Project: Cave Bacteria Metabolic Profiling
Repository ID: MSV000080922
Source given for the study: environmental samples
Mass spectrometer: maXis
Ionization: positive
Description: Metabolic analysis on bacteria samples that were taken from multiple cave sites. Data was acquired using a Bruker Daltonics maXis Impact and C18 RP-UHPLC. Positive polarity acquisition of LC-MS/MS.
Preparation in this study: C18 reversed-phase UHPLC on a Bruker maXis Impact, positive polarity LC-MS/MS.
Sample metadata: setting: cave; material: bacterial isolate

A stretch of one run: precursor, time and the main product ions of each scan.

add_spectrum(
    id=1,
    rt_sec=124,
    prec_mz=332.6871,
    mzs=[315.1528,258.1451,254.1162,243.1150,240.1326,213.1218,201.1284,196.0872,195.1078,194.1302,187.1442,150.0630,146.0635,132.0818,130.1003,130.0679,129.1031,128.0714,120.0810,110.0715,103.0547,84.0817],
    intensities=[17,17,14,14,16,13,13,16,14,16,17,15,15,15,13,18,100,15,41,21,14,57]
)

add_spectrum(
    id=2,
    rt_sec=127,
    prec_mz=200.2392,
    mzs=[200.2384,198.1378,185.9652,172.8625,171.0353,167.0168,156.0812,155.0745,154.0685,140.9719,138.1377,138.0466,128.0586,117.1485,116.1440,114.1232,107.0497,102.9329,98.0649,96.9387,84.9347,55.0820],
    intensities=[100,3,2,2,3,3,3,5,5,2,4,2,3,3,17,4,7,2,4,3,3,3]
)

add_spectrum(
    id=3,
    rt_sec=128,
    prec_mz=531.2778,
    mzs=[312.1924,286.1425,244.1303,217.1170,216.1074,215.1370,215.1042,203.0963,201.1212,188.1115,187.1096,185.1312,183.1518,181.1020,157.1351,156.0781,153.1055,147.0759,143.0874,133.0621,110.0721,86.1004],
    intensities=[10,45,22,25,15,9,100,9,10,12,93,20,17,10,22,14,9,10,9,15,15,14]
)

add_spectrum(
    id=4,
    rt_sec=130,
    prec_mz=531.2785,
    mzs=[399.2255,318.1685,287.1413,286.1415,261.1206,246.1446,244.1302,217.1180,216.1052,215.1038,201.1254,187.1468,187.1079,185.1302,183.1514,181.0974,169.0977,157.1330,147.0785,142.0862,133.0599,110.0723],
    intensities=[9,9,10,47,8,9,16,16,10,100,9,9,93,12,18,16,12,17,10,13,29,10]
)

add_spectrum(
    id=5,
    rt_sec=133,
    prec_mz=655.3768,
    mzs=[655.3790,509.3086,439.2738,438.2701,410.2779,367.2353,340.2055,339.2030,317.1806,312.2129,311.2095,270.1780,268.1658,241.1364,240.1665,240.1346,222.1228,218.1138,170.0990,169.0989,147.0759,141.1017],
    intensities=[61,18,15,63,26,20,22,83,14,21,72,11,52,20,14,100,11,25,12,74,15,28]
)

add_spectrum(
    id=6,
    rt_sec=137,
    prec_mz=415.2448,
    mzs=[310.2110,256.1443,236.1386,229.1542,226.1180,212.1477,211.1449,209.0936,187.1091,184.1521,184.1077,183.1508,173.1273,173.0950,159.0925,156.0848,136.0788,131.0834,129.1031,125.0679,120.0664,84.0816],
    intensities=[19,26,22,29,31,20,92,68,23,19,29,100,20,33,30,19,23,24,91,29,76,35]
)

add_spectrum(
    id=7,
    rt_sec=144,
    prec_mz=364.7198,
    mzs=[310.2133,280.1675,254.1508,243.1476,236.1382,226.1188,211.1467,209.0942,184.1510,184.1083,183.1498,177.0891,175.1199,167.0812,139.0896,131.0840,129.1029,120.0809,111.0912,110.0735,86.0988,84.0819],
    intensities=[14,16,15,20,19,33,46,50,14,41,100,26,22,18,16,14,79,26,15,20,24,37]
)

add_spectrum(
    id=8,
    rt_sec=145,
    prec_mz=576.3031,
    mzs=[573.3113,500.2365,429.2169,428.2177,419.7204,376.1914,363.1789,331.1632,315.1748,314.1721,266.1266,259.1373,249.0993,245.1299,235.1207,229.1563,218.1218,217.1208,183.1499,155.0935,120.0829,110.0723],
    intensities=[11,13,9,12,13,11,33,10,16,100,43,17,12,9,40,24,10,90,14,23,13,29]
)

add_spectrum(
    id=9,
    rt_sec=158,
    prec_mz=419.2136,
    mzs=[243.1468,235.1113,226.1219,213.0882,210.0911,209.0938,199.1115,185.0594,175.0875,173.0941,172.0793,169.1344,156.0786,130.0648,130.0507,129.1056,120.0833,110.0732,102.0580,86.0972,84.0832,84.0465],
    intensities=[36,22,40,24,22,50,24,23,21,24,26,21,29,32,29,100,92,24,24,40,22,27]
)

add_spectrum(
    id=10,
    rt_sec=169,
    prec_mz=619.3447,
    mzs=[615.3735,614.3695,342.1820,308.1290,302.1399,284.1292,283.1439,245.0814,244.1333,228.1376,219.1390,217.1314,217.0857,215.1059,212.1066,211.1115,200.1424,195.0805,183.1534,183.1157,155.1203,147.0785],
    intensities=[18,43,21,16,16,21,22,23,18,81,14,17,14,16,36,30,100,15,13,40,18,13]
)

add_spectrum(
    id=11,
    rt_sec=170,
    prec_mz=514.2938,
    mzs=[514.2936,416.2272,415.2245,397.2129,383.1964,355.2020,318.1708,302.1393,285.1313,284.1286,261.1483,256.1322,254.1539,244.1391,243.1375,197.1316,187.0746,169.1369,159.0790,155.0845,132.1042,127.0892],
    intensities=[37,22,84,8,18,8,12,15,13,100,10,28,13,8,37,36,36,28,18,87,11,15]
)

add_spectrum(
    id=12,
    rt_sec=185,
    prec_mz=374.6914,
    mzs=[245.1714,245.1300,244.1671,233.0992,226.1555,217.1362,216.0899,201.1257,197.1309,196.1463,185.0936,168.0854,167.0834,147.1147,140.0711,130.0880,129.1026,122.0613,120.0817,104.0541,102.0573,84.0470],
    intensities=[13,15,89,17,18,40,20,10,19,13,56,10,100,42,11,25,24,13,26,14,17,12]
)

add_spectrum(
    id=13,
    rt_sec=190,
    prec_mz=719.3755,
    mzs=[719.3746,573.3052,545.3099,472.2632,471.2574,460.2207,363.1689,358.2177,357.2164,345.1576,325.1892,314.1707,297.1202,260.1628,231.1158,230.1161,212.1049,211.1475,183.1510,147.0775,129.1032,120.0824],
    intensities=[23,14,13,12,20,21,21,17,100,20,21,14,13,17,18,11,11,30,68,47,12,27]
)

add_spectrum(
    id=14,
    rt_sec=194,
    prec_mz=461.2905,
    mzs=[361.1967,360.1939,264.1437,263.1413,251.1514,229.1573,213.1259,201.1236,197.1303,195.1140,169.1345,167.1173,157.0992,136.0766,129.1038,126.0573,120.0830,116.0723,110.0731,98.0628,86.0973,84.0834],
    intensities=[17,66,19,100,5,7,5,5,16,6,24,5,5,6,7,5,5,5,9,7,7,5]
)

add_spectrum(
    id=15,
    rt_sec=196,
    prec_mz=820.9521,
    mzs=[721.8978,721.3970,720.8939,631.3329,625.3523,624.8530,568.8128,568.3132,518.7784,425.2435,397.2484,326.1732,310.2130,298.1770,280.1686,230.1143,201.1249,197.1302,193.0850,173.1310,169.1353,128.1080],
    intensities=[17,47,37,13,17,17,13,29,13,12,17,15,17,18,21,13,35,65,34,45,100,13]
)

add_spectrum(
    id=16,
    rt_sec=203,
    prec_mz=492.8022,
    mzs=[469.2494,459.2339,377.7361,341.1532,321.1929,313.1599,271.1179,270.1150,245.1907,229.1632,201.1284,200.1447,198.1291,180.1188,173.1331,169.1007,155.0860,141.1071,129.1064,120.0838,86.0996,84.0830],
    intensities=[32,16,48,53,38,16,19,75,23,17,25,36,19,31,18,18,19,25,100,23,34,26]
)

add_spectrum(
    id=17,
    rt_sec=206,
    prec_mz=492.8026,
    mzs=[392.2285,341.1527,321.1935,270.1150,261.1319,233.1345,231.1243,213.1303,213.0940,201.1296,200.1424,183.1527,173.0952,159.0944,155.0887,141.1062,136.0800,129.1059,120.0847,116.0733,110.0753,86.0989],
    intensities=[37,35,39,55,37,60,31,31,46,52,40,51,40,35,42,45,69,90,100,32,61,47]
)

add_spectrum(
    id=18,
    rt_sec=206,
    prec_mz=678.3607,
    mzs=[678.3615,514.2807,513.2800,496.2521,485.2806,468.2585,400.1921,397.1865,369.1868,351.1757,343.1701,329.1172,326.2144,301.1225,285.1627,257.1673,244.0987,229.1588,229.1241,201.1294,172.0768,120.0851],
    intensities=[20,21,51,20,50,40,96,20,29,27,31,37,32,52,83,31,25,26,100,52,82,31]
)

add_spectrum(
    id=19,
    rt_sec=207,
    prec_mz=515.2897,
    mzs=[459.2782,458.2707,430.2753,345.1848,343.1376,342.1386,299.1776,229.1607,227.1091,217.0884,215.1424,201.1287,199.1126,197.1712,187.1135,155.0870,132.1060,129.1069,120.0835,110.0743,86.0996,84.0835],
    intensities=[13,40,25,42,19,100,14,15,22,14,13,18,32,15,25,14,41,46,15,16,25,28]
)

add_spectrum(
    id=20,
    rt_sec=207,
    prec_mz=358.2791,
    mzs=[270.1931,245.1929,240.1396,229.1607,227.1778,226.1242,213.1322,202.0764,200.1878,199.1858,197.1350,172.0743,159.0886,156.0716,136.0820,132.1082,130.0877,129.1068,120.0845,116.0727,110.0731,86.0996],
    intensities=[5,14,7,12,5,6,5,11,7,71,7,6,6,5,6,8,6,6,12,5,7,100]
)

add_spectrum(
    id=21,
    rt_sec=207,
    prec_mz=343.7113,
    mzs=[311.1927,253.1016,229.1608,225.1055,217.1395,214.1353,197.1075,186.1405,184.0816,183.1532,169.1142,157.1127,156.0824,155.0866,154.1020,152.0866,127.0900,120.0848,116.0741,113.0760,112.0901,110.0755],
    intensities=[21,17,34,39,38,100,81,61,19,20,93,19,43,32,24,18,32,33,27,24,43,19]
)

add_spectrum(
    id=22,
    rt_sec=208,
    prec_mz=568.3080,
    mzs=[437.2110,410.2191,409.2159,339.1454,338.1414,329.2336,328.2296,292.1331,255.1041,241.0867,231.1744,230.1187,215.1427,213.0906,198.1354,197.1326,195.0814,183.1535,170.1411,169.1378,167.0865,136.0797],
    intensities=[7,4,10,5,25,6,29,3,9,9,8,8,5,9,5,36,5,5,11,100,5,4]
)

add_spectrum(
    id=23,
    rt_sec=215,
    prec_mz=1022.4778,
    mzs=[1022.4791,926.5024,925.5084,924.5060,793.4113,724.3886,596.3478,595.3450,567.3474,497.2798,496.2761,468.2800,398.2121,397.2103,383.1931,355.2010,326.2071,312.1581,284.1240,230.1132,197.1271,169.1342],
    intensities=[100,6,17,26,8,10,8,18,6,9,29,9,8,13,12,5,8,6,9,5,5,4]
)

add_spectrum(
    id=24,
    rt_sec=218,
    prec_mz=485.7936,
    mzs=[272.1743,255.1475,249.1273,244.1339,243.1382,230.1507,227.1055,215.1426,213.1319,211.1462,209.0971,201.1222,199.1104,197.1335,185.1668,183.1528,175.1202,159.0930,129.1065,120.0823,110.0740,86.0985],
    intensities=[47,78,31,30,29,25,100,88,44,45,29,38,62,37,51,40,41,25,41,71,37,64]
)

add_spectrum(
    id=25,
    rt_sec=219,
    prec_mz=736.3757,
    mzs=[459.2478,458.2476,414.2429,413.2409,392.2224,347.1619,346.1647,345.1628,328.1364,317.1674,300.1418,280.1399,279.1371,261.1261,233.1327,215.1256,214.1215,211.1448,187.1282,186.1263,169.0989,104.0541],
    intensities=[7,18,5,13,13,5,13,88,5,10,5,10,76,4,6,12,100,7,5,50,5,10]
)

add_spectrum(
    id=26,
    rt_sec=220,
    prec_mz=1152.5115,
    mzs=[1152.5121,988.4328,987.4305,969.4082,858.3904,840.3873,772.3609,771.3540,754.3395,753.3483,667.2931,659.2745,658.2657,640.2657,502.2192,488.1704,359.1247,326.2114,300.1585,217.0813,201.1289,187.0736],
    intensities=[100,7,16,11,14,13,9,28,9,10,9,8,14,13,11,10,9,12,8,13,8,9]
)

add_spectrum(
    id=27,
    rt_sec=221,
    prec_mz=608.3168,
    mzs=[498.2188,477.7725,477.2708,456.3176,386.1409,385.1380,326.2111,260.1995,245.1265,244.1274,236.1117,235.1080,229.1545,211.1470,201.1220,197.1302,175.0873,169.1339,129.1033,120.0806,110.0736,86.0965],
    intensities=[36,34,43,35,18,57,21,41,17,17,21,100,18,19,16,38,22,22,27,46,16,19]
)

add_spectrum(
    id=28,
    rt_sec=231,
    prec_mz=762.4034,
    mzs=[762.4064,631.3071,613.2982,603.3152,533.2474,532.2399,514.2316,443.1918,431.1982,403.1960,360.1547,357.2114,326.2091,284.1270,244.1311,230.1162,215.1398,213.0880,201.1254,173.1293,169.1368,120.0815],
    intensities=[100,31,41,22,24,35,41,44,28,35,35,20,24,65,21,30,28,76,23,22,22,26]
)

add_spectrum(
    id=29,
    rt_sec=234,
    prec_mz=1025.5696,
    mzs=[1025.5701,829.4357,828.4354,827.4321,782.4645,781.4638,682.3918,653.4029,621.3234,584.3242,583.3286,555.3301,554.3274,486.2686,455.2680,427.2699,373.1766,342.1836,339.2027,245.1159,226.1190,120.0827],
    intensities=[79,23,54,100,21,47,10,12,10,16,42,8,7,11,20,9,7,12,7,15,12,8]
)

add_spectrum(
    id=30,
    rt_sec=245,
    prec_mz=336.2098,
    mzs=[314.1862,296.2002,294.1803,279.1694,245.1307,217.1333,200.1508,199.1435,197.1290,195.1123,182.1188,172.1520,171.1493,169.1349,167.1187,135.1083,132.1004,126.0572,121.0835,120.0814,103.0549,98.0607],
    intensities=[5,5,7,8,9,27,4,19,8,16,8,7,44,8,12,6,13,17,8,100,9,9]
)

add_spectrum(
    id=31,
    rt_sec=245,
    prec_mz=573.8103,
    mzs=[475.7505,475.2439,474.7403,473.2745,455.2628,426.7184,426.2172,376.2228,360.1940,263.1393,253.1219,245.1277,229.1551,217.1346,211.1465,199.1439,195.1121,183.1510,171.1492,167.1179,129.1027,120.0798],
    intensities=[26,61,100,25,26,38,54,27,33,36,28,25,33,40,25,28,33,25,73,35,25,39]
)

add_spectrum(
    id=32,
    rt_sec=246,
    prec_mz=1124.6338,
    mzs=[1124.6334,928.5018,927.4998,926.4975,827.4365,782.4601,781.4608,753.4633,682.3893,654.4031,653.4050,585.3297,584.3212,583.3227,473.2444,472.2907,472.2442,455.2631,454.2327,344.1823,342.1808,296.1991],
    intensities=[77,16,54,100,11,30,53,7,8,9,12,7,15,49,7,10,13,21,9,17,19,6]
)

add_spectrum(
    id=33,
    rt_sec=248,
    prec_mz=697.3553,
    mzs=[532.2766,435.2122,434.2112,433.2065,405.2135,362.1705,336.1469,335.1426,334.1404,265.1544,264.1066,263.1041,236.1118,235.1084,229.1545,199.1451,175.0883,171.1507,171.1140,166.0870,143.1182,120.0813],
    intensities=[4,3,8,29,5,2,2,20,100,7,12,85,8,47,3,7,3,8,6,5,5,6]
)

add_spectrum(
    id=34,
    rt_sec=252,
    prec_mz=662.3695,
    mzs=[496.3127,455.2646,397.2459,360.1861,344.1761,326.2039,300.1667,298.1767,245.1171,244.0905,233.1591,230.1194,229.1541,217.1313,215.1216,213.1294,201.1268,199.1071,169.1333,136.0783,130.0667,120.0829],
    intensities=[44,35,34,33,53,58,32,46,100,27,35,31,57,40,50,31,28,34,36,37,74,28]
)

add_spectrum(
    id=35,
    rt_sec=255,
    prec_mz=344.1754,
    mzs=[286.0670,265.1037,257.1061,228.0906,225.1208,212.0698,211.0887,209.1009,207.0932,197.1470,185.0822,183.0950,177.0504,170.0629,161.0618,153.0757,132.0750,131.0697,130.0651,129.0678,116.0679,91.0230],
    intensities=[11,10,12,10,11,10,16,11,11,10,12,14,11,21,12,10,11,13,100,11,18,11]
)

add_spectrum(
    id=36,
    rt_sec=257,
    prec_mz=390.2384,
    mzs=[278.1603,277.1579,245.1658,241.0419,231.1533,229.1007,189.1492,188.1452,185.0807,184.0761,183.1531,183.0931,174.1253,171.1181,165.0980,156.0840,132.0806,131.0744,130.0645,128.0663,120.0829,86.0963],
    intensities=[14,36,13,9,23,30,12,100,9,60,9,30,12,9,8,16,46,11,28,10,25,9]
)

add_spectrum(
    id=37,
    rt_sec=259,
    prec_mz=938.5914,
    mzs=[938.5872,807.4938,736.4538,623.3798,526.3227,485.3124,484.3123,455.2873,427.2559,414.2769,413.2763,369.2126,343.2057,342.2033,326.2142,298.2174,282.1820,230.1187,229.1193,211.1458,183.1510,169.0953],
    intensities=[34,10,8,10,29,10,41,16,12,26,100,7,7,31,7,9,20,8,14,24,18,7]
)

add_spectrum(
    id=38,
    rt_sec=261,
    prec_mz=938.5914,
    mzs=[938.5866,736.4601,526.3233,498.3322,484.3117,455.2848,427.2737,414.2813,413.2769,356.2178,343.2096,342.2025,326.2106,302.1506,300.1982,300.1550,283.1859,282.1816,229.1193,211.1448,183.1494,171.1172],
    intensities=[24,14,28,12,42,18,14,29,100,17,11,38,12,11,11,11,11,16,33,35,27,11]
)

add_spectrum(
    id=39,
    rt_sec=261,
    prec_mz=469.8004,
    mzs=[455.2847,343.2119,342.2008,337.1501,329.0910,313.1980,282.1829,274.0944,239.0833,229.1201,215.1414,212.1562,208.1209,208.0620,201.1260,183.1490,163.0844,157.1317,143.1229,132.1017,120.0830,86.0997],
    intensities=[25,28,20,18,20,18,25,28,28,100,35,18,21,26,49,57,18,26,24,28,22,40]
)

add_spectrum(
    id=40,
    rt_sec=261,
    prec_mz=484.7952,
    mzs=[473.2781,468.3164,398.2552,397.2443,369.2464,342.1773,299.1805,298.1769,297.1902,296.1966,279.1685,217.1363,201.1264,199.1085,198.1285,197.1291,171.1123,169.1347,132.1026,120.0809,116.0727,86.0956],
    intensities=[16,18,24,100,19,24,22,69,17,29,24,20,23,33,18,47,52,28,18,42,20,22]
)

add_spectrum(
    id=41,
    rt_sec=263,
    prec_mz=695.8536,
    mzs=[583.3152,572.3094,427.2361,424.2003,374.2039,326.2024,311.1843,299.1389,296.1946,283.1288,277.1142,245.1141,229.1577,211.1451,197.1301,191.1201,183.1508,169.1348,155.0799,137.0764,136.0777,120.0827],
    intensities=[18,15,15,17,18,13,14,21,17,26,15,18,19,42,36,15,15,27,17,19,100,16]
)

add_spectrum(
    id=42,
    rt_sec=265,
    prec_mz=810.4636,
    mzs=[638.3528,522.8937,509.1939,497.3015,473.2725,459.2648,409.2220,361.1966,360.1910,326.2072,308.1960,286.1406,277.1568,264.1444,263.1396,234.1284,230.1131,229.1494,200.1380,155.1184,133.0593,120.0828],
    intensities=[13,10,11,11,10,15,10,25,100,21,13,13,10,18,48,10,14,12,16,13,12,14]
)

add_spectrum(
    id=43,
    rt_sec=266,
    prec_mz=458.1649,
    mzs=[458.1602,338.1501,337.1449,324.0816,312.0770,300.0799,209.1255,199.1142,199.0420,198.0360,196.0909,186.0399,184.0765,183.0953,174.0328,169.0765,168.0811,159.0947,132.0821,131.0690,130.0654,120.0806],
    intensities=[36,15,29,22,36,28,13,12,28,36,13,13,19,12,15,39,12,12,18,15,100,21]
)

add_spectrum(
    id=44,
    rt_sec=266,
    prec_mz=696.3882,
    mzs=[584.3223,583.3195,486.2786,455.2624,430.6890,373.1810,355.1634,342.1833,326.2060,246.1199,245.1166,242.1557,230.1120,228.1393,217.1342,201.1322,200.1418,195.1116,183.1492,169.1350,126.0529,86.0964],
    intensities=[20,38,18,34,19,19,22,46,24,23,100,24,20,26,37,24,48,20,23,20,24,34]
)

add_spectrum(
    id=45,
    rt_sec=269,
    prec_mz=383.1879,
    mzs=[383.1879,340.1549,339.1619,334.1046,313.2042,267.1313,266.1284,230.0525,227.0861,222.1038,221.0920,209.0956,201.2440,200.2412,196.0854,195.0901,168.0832,149.1032,144.0686,130.0670,120.0835,83.0909],
    intensities=[100,10,53,12,9,15,69,12,10,13,9,11,11,11,9,14,14,11,11,33,22,10]
)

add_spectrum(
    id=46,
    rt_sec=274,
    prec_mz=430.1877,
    mzs=[430.1865,421.1737,395.1874,394.7012,394.1960,385.1923,381.1812,372.6662,359.6584,359.1552,346.1766,345.6658,316.3159,311.1578,310.1448,293.2108,285.1354,276.1276,271.1259,266.1248,234.1068,173.0769],
    intensities=[81,18,36,45,100,33,20,44,26,21,33,54,19,20,80,21,19,27,39,18,28,25]
)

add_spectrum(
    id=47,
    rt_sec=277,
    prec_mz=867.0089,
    mzs=[864.4424,638.3609,572.3453,519.2905,475.2936,474.2813,473.3273,473.2784,376.2263,361.1825,342.1801,230.1182,227.1023,212.1335,201.1241,200.1418,195.1101,183.1537,169.1367,136.0780,120.0824,86.0965],
    intensities=[20,30,14,17,15,71,18,100,23,15,19,15,16,17,17,14,13,16,15,16,14,17]
)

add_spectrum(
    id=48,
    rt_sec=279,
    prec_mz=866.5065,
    mzs=[848.4997,782.2795,653.2202,581.3652,572.3401,565.3209,548.1693,477.5025,474.2838,473.2749,441.2495,376.2214,360.1804,342.1722,326.2158,317.1826,305.9762,252.1081,229.1602,200.2388,183.1595,166.0574],
    intensities=[13,12,16,13,14,12,12,16,33,100,14,29,19,23,19,17,13,17,23,18,12,19]
)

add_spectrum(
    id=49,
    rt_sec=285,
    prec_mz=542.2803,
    mzs=[505.2563,475.2252,466.2543,409.1771,399.1996,337.2263,327.2010,313.1561,312.1602,284.1583,266.1552,252.1372,245.1323,229.1584,213.0877,187.1106,184.1548,183.1479,155.0852,136.0764,120.0811,116.0712],
    intensities=[26,27,35,23,54,38,25,26,37,55,23,31,49,46,100,24,31,71,56,74,51,22]
)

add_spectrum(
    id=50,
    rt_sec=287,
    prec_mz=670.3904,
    mzs=[668.4088,667.4432,556.3450,509.3393,455.2842,453.2287,358.1487,342.1988,337.2046,326.2085,317.1322,316.1795,245.0753,229.1153,227.1728,213.1603,204.1044,203.1049,201.1247,185.1668,184.0991,86.1018],
    intensities=[16,23,17,15,16,20,17,33,20,27,23,15,20,18,15,65,24,100,18,30,15,16]
)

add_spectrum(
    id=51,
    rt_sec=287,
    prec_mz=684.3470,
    mzs=[649.3685,475.2081,439.2475,429.1928,421.2868,343.1842,326.1506,308.2011,263.1367,248.1154,247.1124,245.1289,229.1007,217.1374,211.1451,201.1459,201.1066,184.1476,183.1489,172.1183,153.1009,104.0556],
    intensities=[10,11,15,10,12,12,12,14,9,10,100,15,18,40,43,10,10,10,37,10,11,13]
)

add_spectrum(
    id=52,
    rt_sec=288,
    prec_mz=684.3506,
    mzs=[457.1960,378.1507,342.1848,339.2204,326.2060,326.1537,309.1977,308.2009,308.1427,249.1084,248.1156,247.1107,245.1357,229.1002,217.1362,211.1449,201.1062,183.1520,172.1178,159.0936,136.0782,104.0547],
    intensities=[37,17,15,20,16,17,14,19,14,19,19,100,18,49,37,58,29,64,15,15,15,17]
)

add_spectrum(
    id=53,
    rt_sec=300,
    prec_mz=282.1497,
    mzs=[246.1297,232.1190,213.0694,185.0733,167.0616,160.0760,155.0752,145.0838,144.1045,144.0822,132.0797,131.0681,130.0663,129.0681,128.0637,123.0848,121.0721,118.0676,107.0283,105.0704,104.0550,103.0573],
    intensities=[5,5,4,5,14,4,3,5,3,16,5,25,100,7,5,3,3,8,4,5,3,7]
)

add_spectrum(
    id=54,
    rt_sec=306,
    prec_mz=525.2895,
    mzs=[525.2913,495.8347,452.1393,395.1412,383.2945,339.2210,335.1975,331.2326,318.0533,289.0705,259.0925,247.1330,229.0552,200.2403,198.1083,130.0724,129.1039,123.0381,110.0726,91.0590,85.0885,54.0423],
    intensities=[100,20,13,23,13,16,20,13,14,13,16,13,13,13,13,13,17,13,14,17,15,14]
)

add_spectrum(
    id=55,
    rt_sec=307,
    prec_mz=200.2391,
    mzs=[200.2386,191.0326,178.9685,174.1397,159.1040,155.0197,132.1070,132.0799,130.0634,117.1468,117.0720,116.1443,116.0643,115.9765,114.1279,113.0242,98.9763,97.9673,96.9372,85.1009,83.9281,72.0405],
    intensities=[100,1,1,1,1,1,1,2,2,3,1,27,1,1,1,1,1,1,1,1,1,1]
)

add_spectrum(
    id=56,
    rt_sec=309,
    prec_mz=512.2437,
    mzs=[512.2425,393.1762,380.1949,340.1635,339.1617,174.0914,156.0812,144.0795,131.0698,130.0662],
    intensities=[4,4,2,5,27,9,6,8,15,100]
)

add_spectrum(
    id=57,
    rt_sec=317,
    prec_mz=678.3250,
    mzs=[563.2643,477.1818,475.5809,450.1843,359.2650,354.1258,353.1235,337.2087,326.2096,326.1342,325.1327,258.0549,240.0440,231.0157,229.1566,212.1428,211.1453,184.1531,183.1502,120.0807,116.0733,86.1039],
    intensities=[12,8,8,14,8,9,78,8,37,16,93,34,20,8,8,15,77,32,100,8,11,8]
)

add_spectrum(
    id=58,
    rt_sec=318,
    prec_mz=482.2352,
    mzs=[457.1536,377.2570,372.7341,372.0475,342.2495,340.2271,340.1638,339.2140,339.1623,301.1455,272.9655,256.1424,255.0809,241.0195,210.0975,195.1005,193.0205,188.0852,145.0876,144.0818,143.0782,120.0865],
    intensities=[5,6,4,5,5,7,9,7,34,4,5,4,4,4,4,5,4,4,19,100,7,4]
)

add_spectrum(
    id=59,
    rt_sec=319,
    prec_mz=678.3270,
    mzs=[544.3423,451.1785,450.1815,354.1298,353.1247,335.1827,329.1466,326.2086,326.1392,325.1313,321.2029,258.0544,257.0626,240.0410,229.1552,213.0879,212.1526,211.1459,184.1553,183.1489,125.1377,116.0682],
    intensities=[14,12,27,29,56,16,12,29,22,100,13,34,12,24,14,15,23,77,13,97,12,22]
)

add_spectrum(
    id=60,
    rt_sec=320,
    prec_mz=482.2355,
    mzs=[450.1507,425.1666,375.1440,357.2339,340.1687,339.1603,329.1966,317.1889,284.0395,281.1073,224.1280,211.1244,179.0031,177.1198,159.0556,157.1087,145.0837,144.0820,143.0722,117.0703,84.9660,51.9415],
    intensities=[4,5,4,4,7,28,4,7,4,5,4,4,4,4,5,5,16,100,6,6,5,4]
)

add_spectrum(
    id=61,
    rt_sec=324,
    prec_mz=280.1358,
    mzs=[243.1070,214.9542,203.0072,173.0118,161.1104,160.0760,138.0095,137.0281,132.0802,131.0717,130.0661,128.0464,123.0562,120.0865,118.0673,109.1021,107.0923,105.0720,103.0537,97.9905,91.0562,81.0830],
    intensities=[7,4,5,6,5,6,4,5,8,17,100,6,5,6,12,7,8,5,6,5,8,5]
)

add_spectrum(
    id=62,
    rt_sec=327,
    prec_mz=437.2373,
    mzs=[437.2385,369.2035,357.2331,339.2236,337.1966,323.0936,321.2157,316.1356,295.1921,281.1036,253.0590,252.0860,200.2393,187.1490,152.0914,140.0765,133.0686,130.0646,129.1065,123.0979,120.0798,97.1009],
    intensities=[100,15,15,27,18,16,32,21,24,15,15,17,40,17,24,19,15,22,18,17,16,16]
)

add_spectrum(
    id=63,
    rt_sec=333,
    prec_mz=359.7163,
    mzs=[351.1399,339.2210,337.2094,188.1532,187.1449,182.0960,170.0589,165.0576,162.0561,161.0961,160.0952,159.0942,156.0847,144.0822,142.1254,136.0755,132.0837,130.0651,109.1012,95.0876,91.0594,81.0722],
    intensities=[28,18,19,14,44,10,23,11,16,10,23,100,10,37,27,10,48,46,15,11,12,17]
)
